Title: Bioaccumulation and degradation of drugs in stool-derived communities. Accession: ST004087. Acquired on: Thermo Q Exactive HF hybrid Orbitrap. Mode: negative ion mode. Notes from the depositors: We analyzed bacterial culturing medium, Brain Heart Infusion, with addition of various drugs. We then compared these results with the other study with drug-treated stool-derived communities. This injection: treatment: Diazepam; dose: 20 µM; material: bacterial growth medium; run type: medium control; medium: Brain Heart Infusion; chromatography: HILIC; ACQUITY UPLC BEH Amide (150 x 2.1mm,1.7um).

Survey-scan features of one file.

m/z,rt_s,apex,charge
169.098,55,2.8e5,-
517.231,55,2.8e5,-
170.082,55,2.4e5,-
273.092,55,2.4e5,-
271.040,55,2.1e5,-
99.044,55,2.1e5,-
223.109,55,2.0e5,-
277.184,55,1.6e5,-
279.093,55,1.5e5,-
779.294,55,1.4e5,-
331.115,55,1.2e6,-
158.045,55,1.0e6,-
190.076,55,9.9e5,-
271.096,55,6.5e5,-
140.035,55,5.3e5,-
247.099,55,5.1e5,-
211.008,55,4.1e5,-
127.000,55,3.6e5,-
181.098,55,3.4e5,-
171.946,55,2.8e5,-
337.030,55,1.9e5,-
213.088,55,1.5e5,-
242.049,55,1.5e5,-
125.024,55,1.4e5,-
256.119,55,1.4e5,-
173.045,56,1.4e6,-
186.040,56,1.4e6,-
275.104,56,1.3e6,-
159.029,56,6.1e5,-
80.964,56,5.6e5,-
198.023,56,3.9e5,-
119.034,56,3.6e5,-
248.078,56,3.6e5,-
362.136,56,3.4e5,-
114.024,56,3.2e5,-
172.007,56,2.3e5,-
169.014,56,2.1e5,-
444.199,56,1.9e5,-
155.034,56,1.9e5,-
226.109,56,1.9e5,-
188.056,56,1.6e5,-
92.006,56,1.5e5,-
287.033,56,1.5e5,-
172.061,56,1.5e6,-
331.151,56,1.4e6,1
100.933,56,9.8e5,-
144.991,56,6.6e5,-
245.984,56,5.9e5,-
385.071,56,5.3e5,-
79.956,56,4.7e5,-
128.071,56,4.6e5,-
157.011,56,3.9e5,-
184.097,56,3.2e5,-
122.975,56,2.5e5,-
386.157,56,2.5e5,-
181.017,56,2.3e5,-
201.088,56,2.2e5,-
181.994,56,2.2e5,-
168.030,56,1.7e5,-
516.246,56,1.4e5,-
115.020,57,1.2e6,-
278.981,57,4.0e5,-
71.013,57,3.6e5,-
315.028,57,1.9e5,-
319.039,57,1.4e5,-
156.030,57,7.7e5,-
160.061,57,7.3e5,-
316.151,57,5.8e5,-
363.141,57,5.4e5,-
256.077,57,4.2e5,-
229.952,57,3.6e5,-
99.925,57,3.5e5,-
299.079,57,2.8e5,-
232.975,57,1.5e6,-
353.135,57,1.3e6,1
201.038,57,1.3e6,-
181.050,57,1.3e6,-
254.080,57,1.2e6,-
330.167,57,1.2e6,1
316.121,57,1.0e6,-
202.072,57,9.3e5,-
460.230,57,7.3e5,-
308.135,57,6.5e5,-
323.006,57,5.0e5,-
88.039,57,4.8e5,-
231.967,57,4.5e5,-
161.026,57,4.5e5,-
415.220,57,4.2e5,-
146.081,57,4.2e5,-
217.012,57,2.7e5,-
241.974,57,2.7e5,-
391.172,57,2.1e5,-
104.944,57,1.6e5,-
138.986,57,1.6e5,-
179.056,58,1.5e6,-
366.177,58,1.2e6,-
94.994,58,6.8e5,-
332.096,58,6.7e5,-
135.026,58,5.8e5,-
223.020,58,3.1e5,-
